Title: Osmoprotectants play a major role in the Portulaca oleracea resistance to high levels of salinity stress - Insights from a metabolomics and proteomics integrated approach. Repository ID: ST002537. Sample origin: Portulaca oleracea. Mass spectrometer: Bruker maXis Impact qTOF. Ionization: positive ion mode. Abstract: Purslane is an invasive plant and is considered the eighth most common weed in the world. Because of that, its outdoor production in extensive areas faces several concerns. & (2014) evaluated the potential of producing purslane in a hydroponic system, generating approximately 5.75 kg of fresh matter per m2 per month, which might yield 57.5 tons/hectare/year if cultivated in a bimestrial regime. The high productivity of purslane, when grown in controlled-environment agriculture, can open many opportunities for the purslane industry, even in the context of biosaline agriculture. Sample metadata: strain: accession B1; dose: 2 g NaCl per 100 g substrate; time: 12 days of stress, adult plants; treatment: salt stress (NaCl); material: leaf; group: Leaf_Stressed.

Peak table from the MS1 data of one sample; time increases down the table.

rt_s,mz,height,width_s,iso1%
404,252.2,1.3e3,3,-
406,209.2,1.5e3,2,-
407,225.1,1.8e3,13,-
408,474.2,3.0e3,3,-
408,87.0,1.7e3,8,-
409,221.1,2.5e3,3,-
409,434.1,2.2e3,3,-
409,449.1,1.6e3,2,-
411,368.1,1.5e3,2,-
412,324.1,2.2e3,3,-
412,360.1,2.1e3,2,-
413,600.2,2.3e3,3,-
413,147.0,2.3e3,3,-
413,361.1,1.2e3,2,-
413,321.1,2.3e3,4,-
413,307.2,1.6e3,4,-
414,543.2,1.3e3,2,-
416,144.1,2.1e3,3,-
416,243.1,1.8e3,2,-
416,209.1,1.7e3,5,-
416,237.1,1.6e3,3,-
416,130.1,1.4e3,3,-
416,227.1,2.7e3,4,-
416,192.1,2.1e3,5,-
418,225.1,1.5e3,4,-
420,375.1,2.2e3,3,-
420,147.0,1.9e3,5,-
420,265.1,2.4e3,2,-
420,433.1,2.3e3,3,-
420,428.2,2.2e3,3,-
420,145.0,2.1e3,2,-
420,346.1,1.7e3,3,-
421,163.1,1.6e3,3,-
421,87.0,2.0e3,9,-
422,227.2,2.2e3,2,-
422,181.0,1.7e3,2,-
423,324.1,3.0e3,3,-
423,368.1,2.7e3,3,-
423,572.2,1.9e3,6,-
424,403.2,2.5e3,2,-
425,425.2,2.4e3,3,-
425,844.3,2.1e3,3,-
427,179.0,1.7e3,3,-
428,225.1,1.7e3,12,-
429,978.4,2.8e3,3,-
429,492.2,2.7e3,2,-
429,815.3,2.2e3,4,-
430,491.2,2.4e3,6,-
430,195.1,2.3e3,4,-
431,223.1,1.8e3,4,-
431,347.1,1.5e3,2,-
432,177.1,1.9e3,3,-
433,87.0,2.0e3,10,-
435,374.1,1.5e3,3,-
435,379.1,2.0e3,7,-
440,374.1,1.3e3,2,-
440,420.2,2.4e3,3,-
441,304.1,2.9e3,4,-
441,177.1,2.0e3,4,-
441,326.1,1.2e3,2,-
441,222.1,1.7e3,3,-
442,243.1,1.6e3,3,-
442,463.2,1.9e3,3,-
443,163.1,1.5e3,2,-
444,219.1,1.7e3,2,-
444,193.1,1.6e3,2,-
445,439.2,2.4e3,4,-
445,191.1,2.3e3,3,-
445,225.1,1.9e3,10,-
445,130.2,1.3e3,4,-
447,355.1,2.8e3,4,-
447,327.2,2.9e3,3,-
448,344.2,1.8e3,3,-
448,411.2,1.6e3,2,-
448,406.2,1.3e3,2,-
450,335.1,1.3e3,3,-
451,119.1,1.5e3,8,-
451,736.2,1.6e3,2,-
452,221.1,1.6e3,2,-
452,721.2,1.9e3,2,-
453,305.1,2.3e3,4,-
453,211.1,2.7e3,3,-
454,406.2,1.7e3,3,-
454,411.2,2.9e3,2,-
457,520.1,2.5e3,3,-
457,96.5,1.4e3,4,-
458,325.1,1.6e3,1,-
460,671.2,1.4e3,2,-
461,584.3,2.8e3,3,-
461,371.2,1.9e3,2,-
461,193.2,1.5e3,2,-
462,180.1,1.7e3,4,-
462,119.1,1.3e3,3,-
462,388.3,1.9e3,3,-
463,153.1,2.7e3,3,-
464,459.2,1.4e3,2,-
465,404.2,3.0e3,4,-
465,207.1,2.9e3,3,-
465,189.1,2.1e3,3,-
466,1004.3,2.4e3,3,-
466,291.2,2.3e3,3,-
466,105.0,1.2e3,2,-
466,828.3,1.9e3,3,-
466,307.1,1.5e3,7,-
467,181.0,1.8e3,4,-
470,404.2,1.8e3,4,-
470,339.1,1.3e3,4,-
471,119.1,1.7e3,9,-
473,409.2,1.9e3,5,-
473,387.2,1.8e3,1,-
473,207.1,3.0e3,3,-
474,432.3,1.6e3,1,-
475,195.1,1.8e3,3,-
478,434.2,1.5e3,3,-
478,237.1,2.3e3,4,-
478,688.2,1.3e3,1,-
479,990.3,1.6e3,2,-
479,375.1,1.7e3,3,-
479,335.1,1.6e3,2,-
481,105.0,1.5e3,4,-
481,858.2,1.7e3,3,-
482,614.2,1.4e3,2,-
482,191.1,2.3e3,4,-
483,406.2,2.6e3,2,-
483,96.5,1.7e3,4,-
483,411.2,2.4e3,4,-
484,119.1,1.7e3,11,-
484,415.1,1.7e3,2,-
485,410.2,2.2e3,3,-
485,225.1,1.4e3,4,-
485,137.1,1.4e3,4,-
486,534.2,3.1e3,3,-
486,1004.3,2.7e3,5,-
486,177.1,1.5e3,2,-
488,386.2,1.5e3,3,-
490,339.1,1.3e3,6,-
490,103.1,2.2e3,50,-
491,177.1,1.6e3,4,-
493,412.2,1.8e3,3,-
495,255.1,2.1e3,3,-
497,888.3,2.2e3,4,-
499,842.3,2.1e3,4,-
499,105.0,1.2e3,2,-
499,225.1,1.5e3,3,-
499,308.1,2.0e3,4,-
499,177.1,1.5e3,2,-
500,269.1,2.2e3,4,-
500,273.1,2.2e3,3,-
501,195.1,2.9e3,5,-
501,990.3,1.7e3,4,-
501,251.1,2.1e3,4,-
501,207.1,2.4e3,4,-
502,268.1,2.9e3,4,-
502,387.2,2.8e3,4,-
502,807.3,1.3e3,1,-
502,355.2,2.2e3,3,-
502,367.2,1.5e3,3,-
503,389.1,2.5e3,3,-
503,119.1,1.7e3,20,-
503,974.3,2.5e3,3,-
503,384.2,2.4e3,4,-
503,96.0,1.5e3,3,-
503,153.1,2.2e3,4,-
503,350.2,1.3e3,1,-
504,135.1,2.4e3,3,-
504,105.0,1.3e3,2,-
504,975.3,1.5e3,2,-
504,872.3,1.2e3,2,-
505,219.1,1.9e3,3,-
505,842.3,1.4e3,2,-
506,501.2,2.7e3,4,-
506,147.0,1.9e3,3,-
506,237.1,1.9e3,3,-
509,504.2,2.2e3,7,-
511,238.0,1.8e3,3,-
513,314.1,1.3e3,3,-
513,974.3,1.5e3,2,-
514,237.1,2.9e3,3,-
514,211.1,1.7e3,3,-
515,473.2,2.2e3,4,-
515,189.1,1.9e3,2,-
516,96.0,1.3e3,3,-
517,369.1,1.9e3,7,-
519,223.1,2.5e3,4,-
519,197.1,1.2e3,1,-
520,195.1,1.8e3,2,-
520,379.1,1.8e3,3,-
522,902.3,3.0e3,4,-
522,269.1,1.5e3,2,-
523,610.3,2.0e3,3,-
523,285.2,1.5e3,2,-
524,612.3,1.2e3,2,-
525,96.0,2.3e3,10,-
527,894.2,2.0e3,3,-
527,267.1,2.7e3,4,-
527,249.1,1.4e3,3,-
528,600.3,2.1e3,3,-
528,324.2,1.8e3,3,-
529,245.1,1.7e3,3,-
529,429.2,1.9e3,3,-
530,203.1,2.3e3,3,-
530,455.1,2.1e3,3,-
530,165.1,2.0e3,4,-
530,175.1,1.9e3,4,-
530,135.1,1.9e3,2,-
530,401.2,1.7e3,2,-
530,439.1,3.0e3,4,-
530,823.3,2.6e3,3,-
530,819.4,2.6e3,3,-
530,436.2,2.2e3,4,-
530,151.1,1.8e3,3,-
531,454.1,1.9e3,3,-
531,441.2,1.6e3,3,-
533,357.1,1.8e3,3,-
536,211.1,1.4e3,3,-
537,340.2,2.2e3,7,-
537,96.0,1.7e3,8,-
538,354.2,2.1e3,4,-
540,105.0,1.5e3,9,-
540,695.3,1.2e3,2,-
540,177.0,1.9e3,3,-
542,177.1,2.9e3,4,-
542,96.0,1.6e3,6,-
544,97.0,1.5e3,6,-
545,251.1,2.3e3,10,-
545,742.3,1.3e3,2,-
548,339.1,1.2e3,3,-
549,725.3,1.3e3,4,-
549,274.2,2.8e3,4,-
549,321.2,2.4e3,5,-
549,378.2,2.4e3,6,-
549,526.2,1.8e3,2,-
550,339.2,1.5e3,3,-
550,357.1,1.2e3,2,-
551,103.1,2.3e3,36,-
552,324.2,2.0e3,4,-
553,97.0,1.6e3,2,-
554,711.3,3.0e3,5,51
555,538.2,1.6e3,4,-
556,209.2,1.6e3,2,-
556,842.3,2.5e3,4,-
557,409.1,1.5e3,3,-
557,231.0,2.4e3,3,-
558,463.2,2.0e3,3,-
558,249.1,1.9e3,3,-
558,526.2,2.1e3,7,-
558,97.0,1.2e3,5,-
558,647.2,2.3e3,3,-
559,746.3,2.4e3,10,-
560,693.3,1.3e3,3,-
561,872.3,1.7e3,3,-
562,371.1,1.3e3,2,-
562,366.2,1.6e3,4,-
564,677.3,3.0e3,4,-
565,96.5,1.3e3,4,-
565,339.1,1.5e3,3,-
565,177.1,1.3e3,3,-
567,579.2,2.5e3,4,-
567,119.1,1.6e3,12,-
568,203.0,1.2e3,4,-
572,142.0,1.6e3,3,-
573,96.5,1.1e3,3,-
573,450.2,1.6e3,3,-
576,149.0,2.0e3,89,-
576,695.3,2.6e3,4,-
577,693.3,1.8e3,2,-
577,142.0,1.3e3,6,-
579,119.1,1.3e3,4,-
580,746.3,2.0e3,3,-
580,725.3,2.5e3,4,-
581,103.1,1.8e3,14,-
583,97.0,1.5e3,13,-
584,337.1,2.7e3,4,-
584,96.0,2.0e3,40,-
585,538.2,1.8e3,2,-
589,383.2,2.1e3,4,-
589,96.5,1.9e3,3,-
590,419.2,1.9e3,4,-
590,221.2,1.9e3,2,-
590,527.2,1.3e3,1,-
590,522.3,1.7e3,3,-
590,457.1,1.5e3,2,-
593,324.2,2.4e3,4,-
593,671.4,1.2e3,2,-
593,442.3,2.0e3,3,-
595,105.0,1.3e3,2,-
598,186.2,1.7e3,5,-
598,119.1,1.7e3,8,-
599,225.1,1.6e3,26,-
599,96.5,1.1e3,3,-
601,103.1,2.1e3,21,-
601,362.2,1.9e3,4,-
605,725.3,2.3e3,4,-
605,142.0,1.9e3,17,-
606,707.3,2.1e3,4,-
607,304.2,2.7e3,4,-
608,322.2,2.9e3,4,-
610,98.5,1.6e3,7,-
611,119.1,1.6e3,7,-
614,435.1,1.8e3,4,-
614,96.5,1.7e3,6,-
614,186.0,1.4e3,3,-
615,142.0,1.4e3,4,-
615,593.2,1.8e3,4,-
616,339.1,2.1e3,3,-
616,580.2,1.5e3,3,-
617,563.2,2.1e3,2,-
617,163.0,1.4e3,4,-
618,203.0,1.4e3,3,-
619,186.0,1.4e3,3,-
622,269.2,2.0e3,5,-
623,98.5,1.6e3,8,-
625,105.0,1.4e3,9,-
626,203.0,1.6e3,6,-
628,186.0,1.2e3,3,-
631,103.1,1.9e3,30,-
633,542.2,1.5e3,3,-
634,541.2,2.1e3,4,-
635,526.2,1.7e3,4,-
636,119.1,1.5e3,7,-
636,96.5,1.7e3,5,-
639,675.3,1.7e3,2,-
640,103.1,1.9e3,12,-
642,225.1,1.7e3,29,-
642,160.0,1.4e3,6,-
644,186.0,1.7e3,17,-
645,203.0,1.7e3,27,-
645,225.1,1.7e3,4,-
646,96.5,1.7e3,22,-
648,149.0,1.5e3,31,-
653,225.1,1.6e3,5,-
653,119.1,1.7e3,15,-
654,88.0,1.3e3,5,-
657,574.3,1.3e3,2,-
658,578.2,1.9e3,3,-
658,594.3,2.1e3,5,-
658,358.1,1.6e3,3,-
659,218.0,1.7e3,4,-
659,599.2,2.3e3,5,-
660,99.5,1.7e3,4,-
663,105.0,1.6e3,35,-
663,96.5,1.2e3,3,-
664,119.1,1.5e3,7,-
666,225.1,1.5e3,7,-
667,99.5,1.8e3,4,-
667,160.0,1.6e3,18,-
669,119.1,1.7e3,5,-
669,149.0,1.3e3,6,-
669,203.2,2.1e3,3,-
670,99.5,1.7e3,4,-
671,96.5,2.2e3,5,-
671,218.0,1.4e3,5,-
675,119.1,1.4e3,18,-
675,99.5,1.6e3,4,-
675,249.1,1.5e3,4,-
675,225.1,1.4e3,9,-
676,177.0,2.1e3,3,-
676,284.1,2.8e3,4,-
676,339.1,1.4e3,4,-
678,96.5,1.9e3,6,-
678,103.1,2.1e3,75,-
682,105.0,2.2e3,11,-
685,114.0,1.9e3,17,-
687,149.0,1.7e3,6,-
688,105.0,1.5e3,3,-
688,322.2,2.6e3,4,-
689,106.0,1.9e3,5,-
689,218.0,1.5e3,3,-
698,119.1,1.6e3,5,-
698,98.0,1.4e3,3,-
699,218.0,1.5e3,12,-
700,105.0,1.7e3,7,-
700,149.0,1.7e3,5,-
700,106.0,1.6e3,4,-
703,119.1,1.5e3,5,-
708,105.0,1.7e3,5,-
708,96.5,2.1e3,28,-
708,218.0,1.2e3,3,-
710,225.1,1.6e3,7,-
711,119.1,1.1e3,3,-
711,149.0,2.2e3,6,-
714,119.1,1.4e3,3,-
714,159.0,1.3e3,2,-
715,105.0,1.9e3,7,-
716,218.0,1.9e3,8,-
720,109.5,1.5e3,2,-
720,203.0,2.7e3,74,-
720,119.1,1.5e3,4,-
722,218.0,1.7e3,4,-
723,159.0,1.7e3,8,-
725,119.1,1.7e3,4,-
726,159.0,1.3e3,3,-
727,218.0,1.3e3,6,-
727,132.0,1.6e3,3,-
728,160.0,2.3e3,117,-
730,142.0,2.9e3,78,-
731,105.0,1.8e3,14,-
732,225.1,1.7e3,5,-
733,132.0,1.4e3,3,-
734,159.0,1.3e3,3,-
